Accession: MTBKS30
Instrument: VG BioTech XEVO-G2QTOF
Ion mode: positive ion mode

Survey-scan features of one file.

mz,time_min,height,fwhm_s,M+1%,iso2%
263.956,1.23,8.6e2,1,-,-
130.086,1.24,9.8e2,1,16,-
230.991,1.24,6.0e2,2,-,-
158.960,1.25,8.4e2,3,-,-
146.093,1.25,7.2e2,1,-,-
130.086,1.25,1.3e3,3,-,-
128.953,1.25,4.8e2,1,-,-
393.983,1.25,1.1e3,6,-,-
437.972,1.25,7.4e2,1,-,-
437.979,1.26,5.3e2,2,-,-
146.117,1.26,4.5e2,2,-,-
437.963,1.26,4.5e2,2,-,-
230.988,1.28,4.6e2,1,-,-
337.088,1.28,5.4e2,2,16,-
263.955,1.29,7.9e2,2,-,-
160.060,1.29,8.6e2,3,-,-
128.106,1.29,6.2e2,2,-,-
307.094,1.29,1.2e3,2,-,-
160.096,1.29,8.6e2,3,-,-
335.076,1.30,4.8e2,2,-,-
437.981,1.30,4.5e2,1,-,-
141.958,1.32,7.6e2,14,-,-
393.991,1.32,5.8e2,1,-,-
175.022,1.33,5.6e2,1,-,-
158.961,1.33,9.5e2,8,-,-
291.953,1.33,5.8e2,8,-,-
230.987,1.33,4.4e2,1,-,-
263.958,1.34,8.3e2,4,-,-
335.943,1.34,6.0e2,4,-,-
291.947,1.35,5.6e2,1,-,-
437.979,1.35,7.1e2,2,-,-
130.048,1.36,5.1e2,1,-,-
344.132,1.37,7.4e2,3,24,-
335.076,1.37,4.7e2,2,-,-
308.090,1.37,5.8e2,4,-,-
182.081,1.37,7.3e2,3,-,-
335.938,1.37,6.4e2,4,-,-
437.962,1.37,5.9e2,1,-,-
344.130,1.38,5.1e2,1,-,-
230.989,1.38,5.3e2,2,-,-
303.154,1.39,4.6e2,1,-,-
229.154,1.40,7.7e2,3,-,-
291.950,1.40,7.9e2,1,-,-
141.958,1.40,7.6e2,2,-,-
291.953,1.41,7.4e2,1,-,-
335.944,1.41,5.2e2,1,-,-
229.151,1.42,7.5e2,2,-,-
438.976,1.42,7.4e2,1,-,-
198.148,1.43,7.1e2,5,-,-
229.155,1.43,8.5e2,1,-,-
465.208,1.43,6.7e2,3,-,-
438.984,1.44,7.5e2,2,-,-
201.955,1.44,1.1e3,12,-,-
335.935,1.44,5.3e2,1,-,-
263.957,1.45,9.1e2,3,-,-
172.097,1.45,6.3e2,1,-,-
137.059,1.46,1.1e3,5,-,-
130.967,1.46,4.6e2,1,-,-
394.985,1.47,4.8e2,2,-,-
437.986,1.47,7.3e2,1,-,-
154.085,1.47,6.8e2,1,-,-
263.954,1.47,7.6e2,3,-,-
394.989,1.48,5.5e2,1,-,-
335.945,1.49,6.3e2,3,-,-
188.092,1.49,5.2e2,2,-,-
175.023,1.49,1.1e3,8,-,-
335.941,1.49,9.1e2,6,-,-
438.978,1.50,1.1e3,5,-,-
229.155,1.50,6.7e2,2,-,-
201.956,1.51,9.5e2,1,-,-
230.991,1.51,8.3e2,4,-,-
130.021,1.52,5.3e2,4,-,-
230.985,1.52,5.8e2,1,-,-
291.951,1.52,8.5e2,4,-,-
158.961,1.52,7.2e2,6,12,-
263.958,1.52,9.5e2,5,-,-
230.995,1.52,4.5e2,1,-,-
394.993,1.53,5.8e2,1,23,-
241.156,1.54,5.1e2,2,-,-
438.972,1.54,4.9e2,1,-,-
229.156,1.55,5.5e2,1,-,-
201.955,1.55,8.4e2,2,-,-
201.957,1.56,7.8e2,3,-,-
294.191,1.56,7.1e2,2,-,-
130.050,1.59,7.1e2,4,-,-
229.153,1.59,4.6e2,2,-,-
202.952,1.59,4.4e2,3,-,-
344.092,1.60,4.4e2,3,21,-
160.108,1.60,5.2e2,2,-,-
241.154,1.61,5.1e2,3,-,-
229.154,1.61,6.9e2,3,-,-
294.192,1.61,7.3e2,3,-,-
344.087,1.62,6.0e2,1,-,-
201.956,1.62,4.9e2,2,-,-
188.092,1.62,4.7e2,3,-,-
344.091,1.65,6.8e2,6,29,-
139.003,1.65,1.1e3,4,-,-
241.153,1.66,4.4e2,1,-,-
141.958,1.67,9.2e2,7,-,-
130.051,1.69,5.0e2,1,-,-
128.950,1.70,6.3e2,1,-,-
130.966,1.71,6.4e2,11,-,-
202.951,1.71,5.4e2,2,-,-
158.961,1.73,1.4e3,14,-,-
139.003,1.73,5.4e2,2,-,-
165.057,1.74,4.3e2,1,-,-
130.049,1.74,7.3e2,1,-,-
142.123,1.75,6.8e2,4,-,-
128.951,1.75,5.4e2,1,-,-
202.142,1.75,4.8e2,2,-,-
277.063,1.76,4.5e2,1,-,-
292.029,1.76,4.7e2,1,-,-
251.638,1.77,4.9e2,1,-,-
175.086,1.77,1.1e3,3,-,-
242.139,1.77,5.5e2,1,-,-
86.098,1.78,6.6e2,0,-,-
176.092,1.78,4.9e2,3,-,-
165.055,1.78,8.4e2,3,-,-
406.210,1.79,6.6e2,1,-,-
406.203,1.80,6.4e2,2,-,-
242.153,1.80,4.6e2,1,-,-
420.216,1.80,5.0e2,1,-,-
420.233,1.80,4.7e2,1,-,-
406.219,1.80,4.4e2,1,-,-
139.094,1.81,8.0e2,3,-,-
163.038,1.81,1.2e3,5,19,-
420.224,1.81,6.9e2,1,-,-
332.129,1.81,4.8e2,0,-,-
432.222,1.81,4.8e2,1,-,-
170.046,1.82,4.8e2,3,-,-
308.196,1.82,1.2e3,5,-,-
251.144,1.82,6.8e2,1,-,-
221.097,1.82,4.5e2,1,-,-
415.209,1.83,4.3e2,3,-,-
174.126,1.83,4.4e2,1,-,-
352.150,1.84,4.7e2,1,-,-
229.150,1.85,9.7e2,1,-,-
251.138,1.85,5.7e2,2,-,-
352.140,1.86,1.2e3,4,-,-
129.020,1.86,5.3e2,1,-,-
146.059,1.86,4.6e2,2,-,-
198.147,1.87,4.7e2,3,-,-
167.070,1.87,6.3e2,2,-,-
86.096,1.88,1.0e3,3,-,-
251.140,1.88,4.7e2,4,-,-
125.062,1.89,4.6e2,2,-,-
259.077,1.90,4.3e2,1,-,-
269.148,1.90,8.8e2,3,-,-
152.056,1.91,5.9e2,1,-,-
128.950,1.91,5.4e2,7,-,-
202.951,1.91,4.4e2,2,-,-
203.182,1.91,1.1e3,1,-,-
364.234,1.92,8.4e2,1,-,-
171.065,1.92,5.2e2,2,-,-
259.074,1.93,4.9e2,2,-,-
139.039,1.94,5.3e2,3,-,-
211.061,1.95,6.4e2,3,-,-
181.053,1.95,5.8e2,2,-,-
476.120,1.95,8.5e2,1,-,-
203.187,1.95,4.3e2,1,-,-
186.957,1.96,4.9e2,1,-,-
415.097,1.96,4.4e2,2,-,-
346.115,1.97,9.1e2,3,-,-
198.085,1.97,4.6e2,1,-,-
415.109,1.97,4.4e2,1,-,-
237.087,1.97,8.6e2,3,-,-
265.153,1.97,4.3e2,3,-,-
141.959,1.97,6.7e2,4,-,-
130.966,1.98,8.4e2,4,-,-
258.146,1.98,4.9e2,2,-,-
198.082,1.98,5.3e2,1,-,-
302.086,1.98,4.7e2,2,-,-
605.238,1.98,6.0e2,2,-,-
241.156,1.98,9.0e2,1,-,-
291.084,1.98,4.6e2,1,-,-
165.051,1.99,6.5e2,1,-,-
132.101,1.99,4.6e2,1,-,-
125.066,1.99,4.7e2,3,-,-
128.951,1.99,4.4e2,4,-,-
141.956,1.99,4.6e2,1,-,-
137.061,1.99,6.1e2,1,-,-
198.078,1.99,4.5e2,1,-,-
241.154,2.00,6.2e2,3,-,-
137.059,2.00,6.1e2,2,-,-
165.055,2.00,7.5e2,3,-,-
204.081,2.00,5.7e2,1,-,-
605.230,2.01,5.7e2,2,-,-
355.104,2.01,4.9e2,3,-,-
146.166,2.01,6.0e2,2,-,-
415.091,2.01,4.4e2,1,-,-
259.075,2.01,6.8e2,4,-,-
352.138,2.01,6.0e2,2,-,-
352.143,2.02,6.0e2,1,-,-
146.164,2.02,7.9e2,2,-,-
141.960,2.03,4.5e2,2,-,-
605.242,2.03,5.0e2,1,-,-
211.064,2.03,5.4e2,1,-,-
309.199,2.03,5.0e2,2,-,-
127.040,2.04,5.2e2,1,-,-
468.157,2.04,5.1e2,1,-,-
